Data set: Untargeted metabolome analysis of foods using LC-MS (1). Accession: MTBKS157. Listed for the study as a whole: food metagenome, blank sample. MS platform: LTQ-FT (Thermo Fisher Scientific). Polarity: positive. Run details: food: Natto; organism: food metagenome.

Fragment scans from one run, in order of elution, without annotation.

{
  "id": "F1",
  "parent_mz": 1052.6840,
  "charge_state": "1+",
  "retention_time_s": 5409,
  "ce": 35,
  "peaks": [[1036.759, 999], [923.484, 470], [687.573, 345], [686.574, 305], [685.539, 281], [1036.022, 174], [594.275, 115], [826.596, 103], [1008.608, 101], [1018.605, 93], [614.402, 85], [460.270, 83], [810.284, 63], [441.483, 60]]
}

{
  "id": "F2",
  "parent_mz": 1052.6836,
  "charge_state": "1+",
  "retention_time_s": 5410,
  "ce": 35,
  "peaks": [[1034.661, 999], [685.407, 959], [921.539, 167], [1016.517, 164], [939.480, 142], [594.283, 136], [903.459, 124], [441.283, 110], [693.533, 101], [667.514, 84], [824.565, 73], [554.433, 62], [1024.576, 60], [481.326, 59]]
}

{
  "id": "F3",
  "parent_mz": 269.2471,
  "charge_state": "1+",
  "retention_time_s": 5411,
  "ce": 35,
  "peaks": [[251.161, 999], [233.140, 196], [184.985, 104], [199.104, 78], [171.064, 77], [213.076, 68], [156.939, 41]]
}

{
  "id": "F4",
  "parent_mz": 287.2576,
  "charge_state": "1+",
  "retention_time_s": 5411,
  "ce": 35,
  "peaks": [[269.175, 999], [278.696, 455], [259.158, 164], [122.990, 155], [174.005, 131], [191.228, 106], [198.051, 89], [199.222, 87], [256.236, 80], [224.986, 80], [239.945, 62], [280.196, 62], [243.240, 54], [269.983, 52]]
}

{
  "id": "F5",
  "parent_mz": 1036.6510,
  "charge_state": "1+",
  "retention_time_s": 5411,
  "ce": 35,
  "peaks": [[685.457, 999], [1018.595, 935], [677.365, 276], [877.489, 259], [905.389, 205], [667.410, 173], [792.423, 144], [578.345, 139], [554.458, 130], [659.020, 123], [808.430, 121], [441.275, 114], [459.352, 104], [465.132, 85]]
}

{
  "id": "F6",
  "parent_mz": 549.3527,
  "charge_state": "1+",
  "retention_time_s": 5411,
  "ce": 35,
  "peaks": [[368.176, 999], [181.976, 51]]
}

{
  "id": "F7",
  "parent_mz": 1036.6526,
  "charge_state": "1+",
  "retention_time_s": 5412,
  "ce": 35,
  "peaks": [[685.400, 999], [1018.517, 685], [905.362, 349], [677.475, 296], [578.205, 166], [877.482, 132], [667.339, 129], [792.550, 93], [465.247, 82], [352.198, 81], [536.118, 81], [659.359, 80], [808.550, 77], [554.408, 75]]
}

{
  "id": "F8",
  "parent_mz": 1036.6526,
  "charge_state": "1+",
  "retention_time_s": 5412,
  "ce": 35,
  "peaks": [[1019.565, 999], [685.534, 863], [686.622, 737], [579.293, 186], [352.334, 169], [668.478, 147], [906.451, 139], [691.580, 104], [905.137, 103], [573.440, 97], [793.350, 90], [520.902, 84], [419.470, 77], [860.722, 66]]
}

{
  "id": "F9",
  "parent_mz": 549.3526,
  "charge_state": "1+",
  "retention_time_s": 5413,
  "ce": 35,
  "peaks": [[368.163, 999], [540.517, 59]]
}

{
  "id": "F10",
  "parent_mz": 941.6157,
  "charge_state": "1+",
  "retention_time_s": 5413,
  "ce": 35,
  "peaks": [[694.886, 999], [535.651, 845], [695.582, 762], [878.710, 740], [846.211, 635], [572.461, 548], [683.634, 484], [702.560, 457], [923.484, 441], [759.145, 187], [925.768, 171]]
}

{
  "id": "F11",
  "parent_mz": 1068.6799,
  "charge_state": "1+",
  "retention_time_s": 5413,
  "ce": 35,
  "peaks": [[919.649, 999], [962.525, 919], [685.670, 817], [673.538, 317], [937.088, 293], [602.528, 273], [938.012, 236], [891.176, 218], [455.435, 215], [732.628, 184], [1015.684, 151], [610.697, 129], [955.729, 129], [681.653, 118]]
}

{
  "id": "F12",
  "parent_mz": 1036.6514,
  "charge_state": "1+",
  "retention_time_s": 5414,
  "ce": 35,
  "peaks": [[685.447, 999], [1018.426, 470], [686.393, 453], [1019.598, 450], [905.354, 219], [578.230, 217], [677.366, 194], [906.497, 191], [465.298, 111], [596.223, 104], [441.221, 81], [877.561, 76], [678.417, 74], [554.372, 73]]
}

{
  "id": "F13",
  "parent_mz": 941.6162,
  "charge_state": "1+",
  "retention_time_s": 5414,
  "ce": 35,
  "peaks": [[695.518, 999], [572.316, 482], [923.459, 289], [612.304, 200], [922.328, 183], [760.845, 143], [475.161, 140], [660.654, 125], [441.167, 115], [866.045, 104], [897.314, 98], [826.054, 87], [369.325, 86], [483.536, 73]]
}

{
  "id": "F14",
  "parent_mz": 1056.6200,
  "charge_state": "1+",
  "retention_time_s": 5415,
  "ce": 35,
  "peaks": [[719.393, 999], [992.663, 522], [1038.622, 418], [943.367, 235], [475.269, 188], [701.425, 154], [1037.842, 154], [925.612, 109], [974.661, 105], [897.469, 102], [924.932, 78], [828.560, 63], [697.225, 62], [582.415, 61]]
}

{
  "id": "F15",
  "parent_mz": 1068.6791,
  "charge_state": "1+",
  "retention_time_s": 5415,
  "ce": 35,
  "peaks": [[932.661, 999], [610.529, 721], [703.158, 649], [1036.139, 486], [668.699, 476], [411.166, 454], [951.582, 374], [1004.709, 296], [630.545, 291], [685.189, 258], [833.006, 257], [855.535, 238], [536.160, 208], [836.495, 200]]
}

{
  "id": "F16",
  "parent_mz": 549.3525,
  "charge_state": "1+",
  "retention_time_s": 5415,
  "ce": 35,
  "peaks": [[368.285, 999], [407.356, 129], [531.299, 106], [408.365, 60]]
}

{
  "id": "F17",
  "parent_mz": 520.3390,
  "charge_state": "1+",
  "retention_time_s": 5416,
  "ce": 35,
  "peaks": [[502.389, 999], [184.029, 154]]
}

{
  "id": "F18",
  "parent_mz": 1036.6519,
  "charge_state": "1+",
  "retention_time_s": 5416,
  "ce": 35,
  "peaks": [[685.461, 999], [1018.587, 559], [1019.501, 496], [686.527, 437], [677.363, 242], [905.341, 219], [578.265, 197], [465.280, 139], [877.434, 129], [659.258, 102], [554.455, 92], [906.830, 90], [678.308, 84], [792.441, 83]]
}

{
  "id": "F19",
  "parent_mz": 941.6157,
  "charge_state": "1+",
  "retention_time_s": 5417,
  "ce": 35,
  "peaks": [[572.411, 999], [695.164, 634], [923.565, 393], [695.786, 374], [677.462, 169], [596.473, 140], [823.396, 127], [883.334, 74], [728.617, 74], [588.182, 69], [711.936, 69], [805.835, 67], [520.484, 60], [442.019, 48]]
}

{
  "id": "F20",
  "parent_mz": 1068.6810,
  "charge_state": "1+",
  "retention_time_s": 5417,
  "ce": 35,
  "peaks": [[1050.720, 999], [937.576, 825], [810.750, 677], [703.316, 578], [573.410, 451], [875.477, 400], [1032.392, 327], [685.486, 323], [350.197, 250], [1052.715, 247], [459.350, 243], [825.661, 242], [980.630, 231], [599.517, 229]]
}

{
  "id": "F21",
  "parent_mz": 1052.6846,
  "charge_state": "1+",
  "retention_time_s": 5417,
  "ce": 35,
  "peaks": [[1035.667, 999], [1034.836, 931], [685.449, 827], [686.401, 577], [922.630, 259], [904.595, 229], [1016.841, 216], [825.637, 199], [903.695, 199], [594.361, 177], [876.532, 155], [441.420, 141], [693.476, 140], [694.455, 139]]
}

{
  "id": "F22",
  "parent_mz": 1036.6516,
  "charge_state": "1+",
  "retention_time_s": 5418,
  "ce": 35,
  "peaks": [[686.431, 999], [1020.594, 869], [1019.749, 612], [687.547, 587], [685.501, 580], [907.380, 394], [906.391, 311], [678.293, 225], [671.410, 161], [579.199, 155], [925.616, 152], [441.371, 140], [679.446, 131], [879.633, 127]]
}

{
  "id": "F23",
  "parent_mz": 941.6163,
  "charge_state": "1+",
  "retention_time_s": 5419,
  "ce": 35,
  "peaks": [[695.279, 999], [696.277, 698], [572.684, 450], [871.337, 319], [597.626, 311], [752.822, 250], [573.534, 233], [924.519, 222], [926.721, 212], [502.394, 197], [596.165, 178], [912.747, 166], [919.542, 149], [749.753, 146]]
}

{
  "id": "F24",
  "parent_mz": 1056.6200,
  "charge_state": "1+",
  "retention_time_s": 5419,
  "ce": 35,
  "peaks": [[719.369, 999], [1038.542, 411], [992.641, 325], [925.492, 213], [475.287, 139], [701.493, 115], [943.595, 102], [655.508, 100], [588.362, 85], [582.214, 69], [828.604, 69], [794.198, 69], [897.480, 68], [974.643, 59]]
}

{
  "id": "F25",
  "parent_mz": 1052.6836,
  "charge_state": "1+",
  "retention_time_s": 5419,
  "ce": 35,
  "peaks": [[1035.625, 999], [686.545, 782], [685.545, 726], [1034.923, 390], [894.197, 207], [773.423, 196], [481.818, 185], [825.419, 160], [442.189, 157], [1025.792, 144], [903.643, 141], [922.740, 135], [964.561, 110], [441.148, 95]]
}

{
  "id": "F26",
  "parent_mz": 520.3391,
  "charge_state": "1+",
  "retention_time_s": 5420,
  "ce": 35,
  "peaks": [[502.397, 999], [183.987, 167]]
}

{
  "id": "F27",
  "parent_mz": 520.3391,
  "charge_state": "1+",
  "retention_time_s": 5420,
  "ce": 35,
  "peaks": [[502.447, 999], [503.518, 377], [184.020, 200]]
}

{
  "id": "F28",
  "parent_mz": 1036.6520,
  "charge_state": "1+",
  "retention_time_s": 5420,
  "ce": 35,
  "peaks": [[686.478, 999], [1020.550, 619], [685.544, 539], [1019.493, 480], [687.520, 363], [907.418, 313], [906.474, 272], [678.399, 236], [677.446, 145], [579.281, 141], [597.522, 124], [905.786, 98], [660.365, 97], [578.330, 88]]
}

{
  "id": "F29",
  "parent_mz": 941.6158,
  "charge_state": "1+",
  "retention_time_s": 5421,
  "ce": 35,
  "peaks": [[696.476, 999], [573.280, 427], [878.745, 321], [572.338, 256], [596.422, 221], [866.311, 203], [597.382, 170], [684.567, 169], [564.825, 167], [923.432, 156], [906.619, 140], [831.282, 133], [924.864, 133], [679.408, 132]]
}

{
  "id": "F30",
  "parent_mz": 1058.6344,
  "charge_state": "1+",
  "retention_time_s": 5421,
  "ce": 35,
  "peaks": [[814.515, 999], [707.572, 624], [945.621, 292], [986.806, 159], [742.601, 156], [463.383, 142], [1040.803, 119], [1030.643, 108], [594.469, 107], [716.723, 70], [832.622, 69], [671.700, 47], [481.456, 42], [391.411, 41]]
}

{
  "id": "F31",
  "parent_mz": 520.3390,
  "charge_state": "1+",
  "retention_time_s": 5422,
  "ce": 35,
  "peaks": [[502.419, 999], [503.447, 395], [184.007, 192]]
}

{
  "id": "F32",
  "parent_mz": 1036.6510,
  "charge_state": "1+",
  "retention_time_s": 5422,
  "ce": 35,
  "peaks": [[1020.676, 999], [686.465, 851], [687.577, 705], [907.519, 633], [1019.952, 386], [679.420, 252], [685.403, 241], [906.441, 206], [579.370, 206], [678.483, 183], [671.488, 175], [660.324, 132], [889.575, 125], [580.444, 123]]
}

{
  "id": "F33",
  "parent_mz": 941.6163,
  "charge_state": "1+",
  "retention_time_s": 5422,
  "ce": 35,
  "peaks": [[696.381, 999], [924.578, 601], [572.222, 597], [695.508, 363], [802.458, 330], [840.067, 311], [597.128, 301], [513.454, 254], [643.807, 246], [858.192, 224], [573.558, 218], [800.784, 211], [766.765, 186], [659.058, 155]]
}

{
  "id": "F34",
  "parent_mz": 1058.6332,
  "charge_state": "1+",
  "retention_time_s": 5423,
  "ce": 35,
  "peaks": [[814.499, 999], [707.692, 706], [945.566, 539], [1040.738, 181], [742.589, 169], [986.730, 156], [463.417, 133], [832.466, 115], [594.647, 95], [1030.543, 78], [481.394, 62], [671.467, 57], [904.763, 45], [720.596, 41]]
}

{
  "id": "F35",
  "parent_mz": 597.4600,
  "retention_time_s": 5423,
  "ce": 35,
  "peaks": [[426.238, 999], [337.292, 161], [398.236, 97], [579.219, 71]]
}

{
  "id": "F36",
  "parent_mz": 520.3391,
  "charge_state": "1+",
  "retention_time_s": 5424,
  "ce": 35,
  "peaks": [[502.441, 999], [503.450, 494], [184.013, 205]]
}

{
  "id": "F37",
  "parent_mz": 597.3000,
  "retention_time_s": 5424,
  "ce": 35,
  "peaks": [[426.223, 999], [337.264, 166], [398.402, 110], [579.185, 107]]
}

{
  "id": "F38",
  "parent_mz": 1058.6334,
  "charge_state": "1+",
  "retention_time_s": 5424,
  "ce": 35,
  "peaks": [[814.514, 999], [707.505, 575], [945.555, 394], [742.552, 166], [463.310, 143], [986.731, 123], [594.589, 100], [1040.772, 90], [1030.819, 73], [832.551, 69], [671.563, 48], [904.587, 42]]
}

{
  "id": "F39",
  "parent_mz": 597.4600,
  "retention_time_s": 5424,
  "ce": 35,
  "peaks": [[426.245, 999], [337.405, 144], [398.250, 90]]
}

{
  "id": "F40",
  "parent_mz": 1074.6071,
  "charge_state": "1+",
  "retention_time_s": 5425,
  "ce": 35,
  "peaks": [[830.456, 999], [723.546, 337], [961.614, 283], [1002.681, 160], [1056.758, 155], [1046.670, 136], [758.543, 121], [479.323, 60]]
}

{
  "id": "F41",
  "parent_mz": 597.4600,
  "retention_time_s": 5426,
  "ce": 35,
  "peaks": [[426.297, 999], [337.346, 93], [398.243, 83], [579.433, 42]]
}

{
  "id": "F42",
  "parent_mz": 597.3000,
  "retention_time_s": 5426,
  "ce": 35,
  "peaks": [[426.243, 999], [337.403, 131], [398.313, 88], [579.214, 44]]
}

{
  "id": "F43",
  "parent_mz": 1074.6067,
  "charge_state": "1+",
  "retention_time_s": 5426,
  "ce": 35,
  "peaks": [[830.559, 999], [723.496, 352], [961.622, 308], [1002.682, 169], [1056.613, 145], [758.497, 123], [1046.675, 70], [479.353, 65], [732.528, 51], [610.499, 50], [848.571, 42]]
}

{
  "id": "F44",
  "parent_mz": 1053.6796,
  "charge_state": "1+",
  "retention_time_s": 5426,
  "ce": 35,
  "peaks": [[1034.468, 999], [451.512, 494], [907.823, 356], [1035.811, 327], [940.278, 270], [921.235, 251], [689.530, 249], [974.552, 233], [1017.694, 207], [793.625, 204], [949.567, 161], [441.365, 157], [1035.069, 150], [767.740, 134]]
}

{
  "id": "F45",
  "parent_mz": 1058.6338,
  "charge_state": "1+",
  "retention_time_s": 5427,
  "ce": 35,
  "peaks": [[815.612, 999], [814.545, 918], [707.513, 599], [708.504, 599], [946.723, 485], [945.798, 281], [742.516, 219], [463.451, 217], [594.449, 177], [1041.831, 165], [1031.904, 123], [987.672, 100], [1031.001, 96], [743.636, 95]]
}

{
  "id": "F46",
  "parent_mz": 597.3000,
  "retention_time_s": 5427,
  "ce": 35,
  "peaks": [[426.218, 999], [337.272, 112], [579.284, 89], [398.210, 75]]
}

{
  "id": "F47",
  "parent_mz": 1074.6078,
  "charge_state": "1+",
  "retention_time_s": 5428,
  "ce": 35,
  "peaks": [[830.442, 999], [723.511, 440], [961.703, 260], [1002.701, 148], [1056.644, 138], [1046.827, 89], [758.662, 64], [960.630, 48], [732.557, 44], [610.560, 43]]
}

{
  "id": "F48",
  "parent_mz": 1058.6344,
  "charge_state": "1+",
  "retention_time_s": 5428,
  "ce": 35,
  "peaks": [[814.555, 999], [815.535, 675], [707.570, 655], [708.626, 355], [945.639, 279], [946.686, 249], [463.319, 189], [594.415, 184], [742.639, 126], [986.711, 123], [1040.715, 122], [987.732, 110], [1041.676, 98], [1030.684, 82]]
}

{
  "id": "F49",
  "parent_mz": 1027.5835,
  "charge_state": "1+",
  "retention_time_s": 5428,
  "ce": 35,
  "peaks": [[1009.623, 999], [815.457, 844], [563.322, 342], [814.634, 337], [734.296, 289], [601.113, 271], [966.514, 268], [728.725, 261], [522.012, 257], [955.636, 256], [803.830, 236], [811.539, 228], [705.810, 223], [457.257, 208]]
}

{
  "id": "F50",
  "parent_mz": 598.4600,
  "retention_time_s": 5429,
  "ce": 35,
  "peaks": [[426.240, 999], [427.359, 596], [338.337, 69], [580.399, 62], [399.251, 60], [398.171, 55]]
}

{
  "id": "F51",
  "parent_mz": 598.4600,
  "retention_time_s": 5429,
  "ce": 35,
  "peaks": [[426.226, 999], [427.348, 326], [398.253, 54]]
}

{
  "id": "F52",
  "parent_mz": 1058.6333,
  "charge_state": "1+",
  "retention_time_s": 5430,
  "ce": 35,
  "peaks": [[814.526, 999], [815.608, 766], [707.564, 648], [945.599, 379], [708.593, 376], [946.588, 307], [463.281, 183], [594.419, 153], [1040.716, 125], [987.807, 115], [1041.763, 114], [986.847, 95], [742.639, 84], [595.373, 80]]
}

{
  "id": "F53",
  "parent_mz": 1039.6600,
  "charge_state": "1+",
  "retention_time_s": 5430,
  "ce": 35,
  "peaks": [[1020.962, 999], [687.472, 937], [1021.753, 863], [686.413, 748], [520.363, 636], [908.509, 436], [688.523, 431], [907.389, 406], [502.295, 343], [685.431, 286], [879.451, 247], [579.352, 236], [1020.177, 195], [889.716, 185]]
}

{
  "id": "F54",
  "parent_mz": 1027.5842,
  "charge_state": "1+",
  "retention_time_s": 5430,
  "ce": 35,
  "peaks": [[701.744, 999], [991.537, 457], [703.743, 367], [702.587, 329], [395.011, 307], [593.531, 255], [569.468, 177], [1010.703, 172]]
}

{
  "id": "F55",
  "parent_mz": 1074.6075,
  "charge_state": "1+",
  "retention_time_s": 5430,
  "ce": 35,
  "peaks": [[830.508, 999], [831.575, 452], [723.506, 328], [961.633, 302], [724.633, 132], [962.600, 131], [1003.416, 111], [758.672, 103], [1002.597, 96], [1057.705, 92], [1046.632, 90], [1056.759, 77], [1047.760, 65], [610.536, 58]]
}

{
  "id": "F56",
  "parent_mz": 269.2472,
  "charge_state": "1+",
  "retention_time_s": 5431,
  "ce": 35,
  "peaks": [[251.174, 999], [233.192, 224], [185.094, 106], [199.128, 94], [171.066, 70], [213.094, 66], [157.002, 47]]
}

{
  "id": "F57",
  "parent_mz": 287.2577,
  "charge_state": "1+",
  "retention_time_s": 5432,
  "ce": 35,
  "peaks": [[269.237, 999], [142.011, 147], [174.074, 119], [226.199, 113], [255.162, 81], [224.871, 65], [125.018, 41]]
}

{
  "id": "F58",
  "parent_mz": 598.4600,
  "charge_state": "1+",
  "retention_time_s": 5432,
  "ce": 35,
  "peaks": [[426.288, 999], [427.347, 503]]
}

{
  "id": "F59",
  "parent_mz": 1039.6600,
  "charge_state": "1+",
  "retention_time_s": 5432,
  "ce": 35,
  "peaks": [[1021.518, 999], [687.565, 594], [1020.535, 520], [686.618, 412], [520.537, 400], [688.444, 268], [907.367, 220], [908.458, 200], [579.831, 172], [685.643, 156], [580.603, 153], [679.467, 153], [502.506, 140], [879.040, 124]]
}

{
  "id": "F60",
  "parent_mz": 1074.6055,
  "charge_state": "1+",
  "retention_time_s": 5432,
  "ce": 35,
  "peaks": [[830.526, 999], [831.487, 688], [723.495, 448], [962.621, 301], [961.629, 288], [724.592, 285], [1056.811, 155], [758.528, 155], [1047.783, 142], [1003.840, 126], [1002.671, 110], [479.287, 106], [1057.645, 99], [759.529, 95]]
}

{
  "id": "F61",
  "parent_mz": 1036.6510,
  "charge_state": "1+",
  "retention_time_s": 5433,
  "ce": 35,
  "peaks": [[685.482, 999], [1018.469, 633], [905.381, 289], [677.364, 173], [578.339, 162], [877.462, 116], [667.402, 100], [659.331, 91], [792.292, 88], [465.249, 75], [441.349, 67], [808.434, 54], [554.308, 53], [1000.500, 49]]
}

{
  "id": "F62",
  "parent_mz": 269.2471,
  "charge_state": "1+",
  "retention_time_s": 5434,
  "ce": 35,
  "peaks": [[251.164, 999], [233.229, 211], [185.031, 94], [199.023, 86], [171.089, 66], [213.147, 60]]
}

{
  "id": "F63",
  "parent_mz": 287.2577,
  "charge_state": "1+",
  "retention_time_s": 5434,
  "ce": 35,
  "peaks": [[278.754, 999], [269.165, 986], [270.098, 222], [188.235, 169], [277.926, 159], [229.217, 145], [176.979, 137], [244.988, 118], [223.109, 60], [203.983, 60], [219.140, 59], [188.916, 59], [251.186, 51], [271.716, 51]]
}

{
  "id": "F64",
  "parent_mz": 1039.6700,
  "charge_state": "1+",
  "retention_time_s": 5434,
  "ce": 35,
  "peaks": [[1021.622, 999], [687.450, 705], [1020.611, 567], [686.250, 535], [520.520, 383], [908.478, 336], [688.513, 255], [1003.401, 189], [678.364, 187], [580.785, 185], [679.402, 181], [906.560, 125], [555.738, 119], [562.388, 118]]
}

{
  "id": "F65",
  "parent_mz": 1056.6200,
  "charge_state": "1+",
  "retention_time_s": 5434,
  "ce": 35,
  "peaks": [[719.478, 999], [1038.690, 857], [992.728, 712], [1037.916, 199], [701.546, 122], [778.411, 117], [925.480, 110], [943.540, 106], [441.175, 82], [524.372, 81], [891.569, 75], [681.436, 65], [616.222, 57], [974.689, 54]]
}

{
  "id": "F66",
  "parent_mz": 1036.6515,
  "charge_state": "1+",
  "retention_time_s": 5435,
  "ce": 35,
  "peaks": [[685.431, 999], [1018.490, 668], [905.353, 296], [677.380, 201], [578.326, 141], [667.377, 89], [659.350, 82], [792.173, 82], [877.565, 79], [441.320, 72], [554.282, 67], [808.531, 61], [465.174, 61], [596.310, 41]]
}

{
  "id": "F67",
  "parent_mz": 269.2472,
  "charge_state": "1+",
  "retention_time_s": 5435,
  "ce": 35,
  "peaks": [[251.197, 999], [233.151, 224], [199.152, 95], [185.079, 81], [213.061, 68], [171.040, 68], [156.970, 41]]
}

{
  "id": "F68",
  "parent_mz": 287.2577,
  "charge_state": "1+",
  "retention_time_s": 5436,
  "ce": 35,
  "peaks": [[269.236, 999], [250.990, 103], [270.086, 81], [186.890, 63], [197.813, 48], [173.157, 45]]
}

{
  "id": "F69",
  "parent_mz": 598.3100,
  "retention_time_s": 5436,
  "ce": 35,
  "peaks": [[426.244, 999], [398.299, 50]]
}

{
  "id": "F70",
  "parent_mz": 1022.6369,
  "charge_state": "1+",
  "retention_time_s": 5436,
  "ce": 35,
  "peaks": [[671.373, 999], [1004.600, 862], [905.357, 230], [677.281, 219], [441.270, 176], [578.221, 136], [465.378, 119], [653.340, 114], [659.239, 111], [540.227, 78], [887.502, 77], [582.515, 72], [891.520, 68], [635.336, 63]]
}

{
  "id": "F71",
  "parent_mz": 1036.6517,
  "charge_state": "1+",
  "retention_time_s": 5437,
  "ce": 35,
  "peaks": [[685.452, 999], [1018.692, 579], [905.385, 343], [578.358, 167], [677.466, 165], [667.554, 112], [465.186, 90], [441.425, 86], [554.419, 72], [887.487, 60], [1000.605, 60], [536.354, 58], [792.220, 55], [808.537, 51]]
}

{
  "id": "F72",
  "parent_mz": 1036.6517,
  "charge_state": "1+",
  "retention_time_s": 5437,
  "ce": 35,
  "peaks": [[685.490, 999], [686.355, 862], [1019.645, 726], [1018.690, 327], [905.588, 244], [906.552, 239], [579.266, 175], [678.362, 162], [677.320, 151], [878.607, 137], [877.807, 108], [775.330, 92], [596.546, 90], [578.144, 90]]
}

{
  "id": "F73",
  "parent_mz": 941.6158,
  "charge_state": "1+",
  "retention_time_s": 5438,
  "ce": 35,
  "peaks": [[695.369, 999], [572.402, 706], [923.658, 260], [922.898, 183], [877.739, 166], [599.706, 142], [596.448, 141], [794.474, 135], [857.446, 107], [761.485, 87], [780.599, 82], [810.443, 78], [749.518, 66], [595.672, 52]]
}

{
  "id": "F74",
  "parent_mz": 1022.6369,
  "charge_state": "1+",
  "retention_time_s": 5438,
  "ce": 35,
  "peaks": [[671.476, 999], [1004.505, 795], [677.256, 260], [905.445, 210], [554.311, 124], [578.247, 122], [465.160, 121], [891.559, 98], [792.055, 93], [792.674, 93], [653.412, 82], [986.440, 82], [863.519, 76], [352.246, 76]]
}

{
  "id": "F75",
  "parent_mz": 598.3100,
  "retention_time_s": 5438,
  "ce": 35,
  "peaks": [[426.237, 999], [398.403, 60]]
}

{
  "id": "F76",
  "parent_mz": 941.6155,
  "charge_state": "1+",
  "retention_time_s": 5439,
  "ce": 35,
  "peaks": [[572.273, 999], [695.365, 841], [923.561, 356], [493.762, 176], [596.396, 168], [779.108, 84], [824.725, 84], [881.699, 82], [905.024, 70], [809.254, 70], [475.112, 69], [406.438, 66], [483.398, 63], [866.638, 58]]
}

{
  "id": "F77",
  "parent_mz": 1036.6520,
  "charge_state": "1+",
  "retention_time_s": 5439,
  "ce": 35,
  "peaks": [[685.459, 999], [1019.636, 854], [686.545, 753], [1018.545, 358], [906.495, 258], [578.355, 219], [677.370, 156], [905.291, 134], [678.495, 134], [465.273, 127], [659.443, 98], [441.190, 97], [878.553, 92], [596.419, 90]]
}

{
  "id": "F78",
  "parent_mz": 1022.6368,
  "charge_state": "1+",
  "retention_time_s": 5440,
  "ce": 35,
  "peaks": [[671.366, 999], [1004.690, 757], [578.168, 223], [905.467, 200], [677.337, 190], [863.550, 156], [1004.078, 112], [653.431, 103], [986.450, 100], [508.129, 79], [891.878, 64], [441.400, 62], [536.054, 56], [465.355, 51]]
}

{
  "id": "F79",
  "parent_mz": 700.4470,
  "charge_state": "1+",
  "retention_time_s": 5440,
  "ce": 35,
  "peaks": [[359.088, 999], [682.567, 852], [683.457, 594], [592.017, 408], [544.965, 364], [681.860, 288], [640.668, 260], [503.540, 249], [663.952, 235], [655.357, 219], [520.744, 190], [455.291, 181], [549.372, 173], [485.783, 170]]
}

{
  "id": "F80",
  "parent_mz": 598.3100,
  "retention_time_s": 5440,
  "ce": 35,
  "peaks": [[426.248, 999], [427.364, 209], [398.268, 107]]
}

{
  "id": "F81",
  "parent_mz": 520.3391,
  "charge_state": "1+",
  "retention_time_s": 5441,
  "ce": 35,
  "peaks": [[502.424, 999], [183.983, 124]]
}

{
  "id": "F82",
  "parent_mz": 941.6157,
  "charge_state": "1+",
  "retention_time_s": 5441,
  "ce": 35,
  "peaks": [[923.513, 999], [695.322, 611], [825.770, 513], [572.444, 439], [850.041, 245], [852.490, 243], [578.203, 206], [332.096, 171]]
}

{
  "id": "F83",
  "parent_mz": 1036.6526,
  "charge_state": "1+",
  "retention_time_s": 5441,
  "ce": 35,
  "peaks": [[686.513, 999], [1018.788, 793], [685.404, 648], [1019.697, 435], [660.354, 429], [553.316, 390], [677.351, 390], [991.529, 388], [560.362, 377], [554.135, 315], [728.619, 284], [579.219, 273], [441.194, 247], [650.328, 232]]
}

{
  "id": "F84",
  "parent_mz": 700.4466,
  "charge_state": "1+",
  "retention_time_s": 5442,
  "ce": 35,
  "peaks": [[683.193, 999], [359.157, 509], [681.933, 458], [596.141, 295], [691.540, 190], [607.313, 176], [665.084, 155], [610.139, 132], [313.283, 130], [520.650, 124], [527.942, 114], [370.027, 112], [595.309, 109], [639.514, 108]]
}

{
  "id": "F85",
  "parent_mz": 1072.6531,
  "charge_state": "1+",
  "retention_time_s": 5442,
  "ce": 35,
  "peaks": [[1054.485, 999], [828.693, 798], [1044.760, 780], [707.713, 741], [941.657, 464], [959.719, 445], [721.476, 431], [463.269, 354], [832.581, 272], [1000.795, 243], [632.333, 229], [1008.650, 200], [858.852, 186], [637.557, 175]]
}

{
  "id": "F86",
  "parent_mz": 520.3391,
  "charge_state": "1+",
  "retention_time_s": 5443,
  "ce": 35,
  "peaks": [[502.419, 999], [184.060, 168]]
}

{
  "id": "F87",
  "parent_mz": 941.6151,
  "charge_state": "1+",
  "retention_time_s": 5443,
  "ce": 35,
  "peaks": [[696.314, 999], [897.565, 876], [695.344, 725], [924.729, 635], [868.633, 617], [596.644, 508], [520.481, 493], [812.393, 393], [572.407, 388], [896.757, 387], [597.346, 296], [555.285, 273], [759.883, 272], [811.137, 251]]
}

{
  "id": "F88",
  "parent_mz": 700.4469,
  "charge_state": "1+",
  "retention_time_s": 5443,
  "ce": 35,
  "peaks": [[359.244, 999], [639.115, 593], [682.092, 589], [683.186, 356], [690.883, 349], [656.378, 317], [624.322, 233], [339.418, 220], [341.381, 208], [664.238, 205], [595.317, 205], [665.584, 195], [678.393, 185], [435.479, 167]]
}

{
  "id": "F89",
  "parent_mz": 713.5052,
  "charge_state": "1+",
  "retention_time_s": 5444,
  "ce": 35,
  "peaks": [[596.295, 999], [695.392, 752], [344.232, 355], [483.077, 235], [696.691, 124], [226.883, 98], [694.767, 70], [581.840, 58], [427.261, 46], [599.308, 45]]
}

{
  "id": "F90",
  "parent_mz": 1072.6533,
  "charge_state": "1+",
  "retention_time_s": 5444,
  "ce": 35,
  "peaks": [[1054.645, 999], [959.873, 965], [828.623, 908], [1053.924, 640], [707.633, 611], [721.524, 559], [832.462, 456], [720.272, 356], [941.667, 354], [463.811, 308], [940.816, 303], [1000.932, 275], [921.487, 267], [912.222, 245]]
}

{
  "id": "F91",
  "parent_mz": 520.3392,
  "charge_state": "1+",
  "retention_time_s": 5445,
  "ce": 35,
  "peaks": [[502.422, 999], [184.012, 170]]
}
